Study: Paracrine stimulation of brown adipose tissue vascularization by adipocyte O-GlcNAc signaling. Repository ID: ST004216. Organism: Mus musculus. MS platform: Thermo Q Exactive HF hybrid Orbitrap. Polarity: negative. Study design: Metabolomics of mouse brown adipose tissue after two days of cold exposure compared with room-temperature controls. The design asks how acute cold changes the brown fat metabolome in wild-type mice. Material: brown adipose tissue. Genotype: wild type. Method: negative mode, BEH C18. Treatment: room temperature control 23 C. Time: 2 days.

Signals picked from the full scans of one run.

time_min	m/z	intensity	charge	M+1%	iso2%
14.16	101.024	9.2e4	-	-	-
14.18	116.072	5.7e4	-	-	-
14.21	112.986	7.4e4	1	4	-
14.22	75.009	2.6e5	-	-	-
14.23	101.024	9.4e4	-	-	-
14.23	161.046	8.6e4	-	-	-
14.23	145.051	1.6e4	-	-	-
14.24	164.927	2.5e4	-	-	-
14.25	130.087	8.0e4	-	-	-
14.27	161.046	7.8e4	-	-	-
14.28	126.905	1.2e5	-	-	-
14.30	129.976	3.5e4	-	-	-
14.31	146.961	8.1e4	-	-	-
14.31	130.992	7.9e4	-	-	-
14.31	179.056	1.5e4	-	-	-
14.32	124.040	6.7e4	-	-	-
14.33	126.905	1.1e5	-	-	-
14.33	158.979	5.4e4	-	-	-
14.34	122.025	1.0e5	-	-	-
14.35	145.051	1.4e4	-	-	-
14.35	101.024	9.3e4	-	-	-
14.37	130.992	6.6e4	-	-	-
14.38	75.009	3.0e5	-	-	-
14.38	88.988	1.1e5	-	-	-
14.38	105.019	3.9e4	-	-	-
14.40	161.046	8.0e4	-	-	-
14.40	130.087	7.8e4	-	-	-
14.42	126.905	1.2e5	-	-	-
14.44	179.056	1.3e4	-	-	-
14.45	161.046	8.4e4	-	-	-
14.46	101.024	9.7e4	-	-	-
14.47	112.986	6.0e4	-	-	-
14.48	146.966	2.5e5	-	-	-
14.49	87.009	3.0e4	-	-	-
14.49	179.056	1.5e4	-	-	-
14.49	145.051	1.3e4	-	-	-
14.51	75.009	3.1e5	-	-	-
14.51	116.072	5.9e4	-	-	-
14.51	105.019	4.0e4	-	-	-
14.52	126.905	1.3e5	-	-	-
